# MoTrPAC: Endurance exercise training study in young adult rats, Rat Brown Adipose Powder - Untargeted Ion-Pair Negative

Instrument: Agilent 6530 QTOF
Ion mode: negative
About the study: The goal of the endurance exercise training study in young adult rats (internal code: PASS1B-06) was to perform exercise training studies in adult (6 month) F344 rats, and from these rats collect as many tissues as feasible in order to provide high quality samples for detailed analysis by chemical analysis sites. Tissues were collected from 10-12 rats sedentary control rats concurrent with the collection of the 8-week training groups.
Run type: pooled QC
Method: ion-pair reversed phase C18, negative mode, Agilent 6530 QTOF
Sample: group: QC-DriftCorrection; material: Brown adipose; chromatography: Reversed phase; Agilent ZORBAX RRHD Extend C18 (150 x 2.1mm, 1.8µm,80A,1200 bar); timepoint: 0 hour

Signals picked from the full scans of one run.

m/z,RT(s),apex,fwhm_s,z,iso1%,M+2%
1109.861,665,2.5e3,8,1,50,-
1122.894,665,2.4e3,9,1,39,-
634.930,666,5.9e3,14,1,24,-
719.907,666,5.3e3,14,1,22,-
462.192,666,5.1e3,12,1,33,-
697.925,666,3.1e3,13,1,21,-
824.180,666,2.6e3,12,-,-,-
804.886,667,3.8e3,13,1,20,-
889.862,668,3.3e3,12,1,17,-
974.840,668,2.2e3,12,-,-,-
749.926,669,5.8e3,13,1,35,-
401.899,670,2.8e3,11,-,-,-
194.989,672,8.1e3,7,1,10,-
187.007,672,6.6e3,4,-,-,-
459.194,672,4.6e3,5,-,-,-
178.977,672,2.3e3,6,-,-,-
116.928,673,5.2e3,9,-,-,-
241.011,673,4.3e3,7,-,-,-
590.962,673,3.2e3,9,-,-,-
571.854,673,3.2e3,9,-,-,-
792.176,673,2.9e3,7,1,31,-
99.926,673,2.5e3,13,-,-,-
128.950,673,2.3e3,15,-,-,-
800.145,674,7.9e3,6,1,38,11
115.921,674,7.2e3,12,-,-,-
100.934,674,7.2e3,8,-,-,-
395.149,674,4.9e3,13,1,33,11
62.987,674,4.8e3,9,-,-,-
823.117,674,3.6e3,6,1,32,-
656.832,674,2.9e3,10,-,-,-
486.876,674,2.7e3,10,-,-,-
63.993,675,7.1e3,8,-,-,-
951.134,675,6.6e3,7,1,60,24
1146.069,676,8.4e3,11,1,49,27
161.913,676,5.2e3,11,-,-,-
1042.223,676,4.5e3,6,1,39,27
126.988,676,3.6e3,10,-,-,-
1097.631,678,9.2e3,5,2,95,-
561.541,678,5.9e3,9,1,30,13
1159.102,678,5.9e3,11,1,48,24
226.995,678,4.2e3,11,-,-,-
546.075,679,8.1e3,6,2,53,-
1127.096,679,6.6e3,8,1,36,48
1093.659,680,1.1e4,6,1,49,-
1104.149,680,7.5e3,6,2,74,-
1108.623,680,4.3e3,7,2,170,-
1131.103,680,3.9e3,7,1,43,30
1115.640,680,3.4e3,5,1,47,-
940.621,683,7.3e3,5,2,60,-
1014.151,683,6.0e3,7,1,54,27
951.611,683,4.0e3,6,2,104,-
852.141,684,6.7e3,6,1,33,-
1182.631,684,3.1e3,3,2,111,-
889.026,684,2.5e3,7,-,-,-
799.088,684,2.4e3,3,-,-,-
1194.126,684,2.3e3,6,1,50,-
867.047,684,2.3e3,4,-,-,-
399.321,685,9.6e3,8,1,21,-
339.299,685,4.4e3,7,-,-,-
999.317,685,4.0e3,7,1,47,22
886.061,685,2.3e3,6,-,-,-
1065.000,686,5.7e3,6,1,29,16
1149.977,686,3.6e3,6,1,42,-
402.296,687,5.0e3,9,-,-,-
634.928,688,2.7e3,24,1,21,-
937.058,690,7.5e3,6,1,38,18
1022.035,690,5.4e3,6,1,43,-
549.168,690,3.3e3,6,-,-,-
915.076,691,7.1e3,6,1,26,15
852.092,691,7.0e3,7,1,37,17
1107.012,691,3.9e3,6,1,28,20
1191.991,691,2.4e3,7,1,49,-
780.121,691,2.4e3,5,-,-,-
432.180,692,3.2e3,7,-,-,-
1055.345,692,3.2e3,5,1,41,-
366.264,693,1.1e4,6,1,24,-
369.240,693,2.9e3,6,-,-,-
719.907,694,2.3e3,23,-,-,-
866.158,696,4.8e3,7,1,31,15
818.013,696,3.1e3,7,2,73,-
1122.188,700,1.0e4,6,1,41,22
1144.169,700,3.6e3,7,1,52,25
357.311,700,3.3e3,9,1,38,-
1166.152,700,2.4e3,8,1,46,30
343.260,700,2.3e3,11,-,-,-
560.591,701,3.1e3,7,2,40,-
212.979,702,1.2e4,5,-,-,-
477.184,702,5.9e3,5,1,29,-
168.990,702,5.4e3,6,-,-,-
316.921,703,7.7e3,32,-,-,-
784.149,705,9.2e3,7,1,41,-
485.335,706,2.5e3,9,-,-,-
339.301,707,1.0e4,7,1,27,-
756.183,707,4.4e3,4,1,30,-
725.117,710,6.5e3,9,2,64,-
486.876,711,6.8e3,27,-,-,-
741.808,711,4.9e3,23,-,-,-
822.133,711,2.9e3,8,1,47,-
1081.720,711,2.8e3,18,-,-,-
259.001,711,2.8e3,7,-,-,-
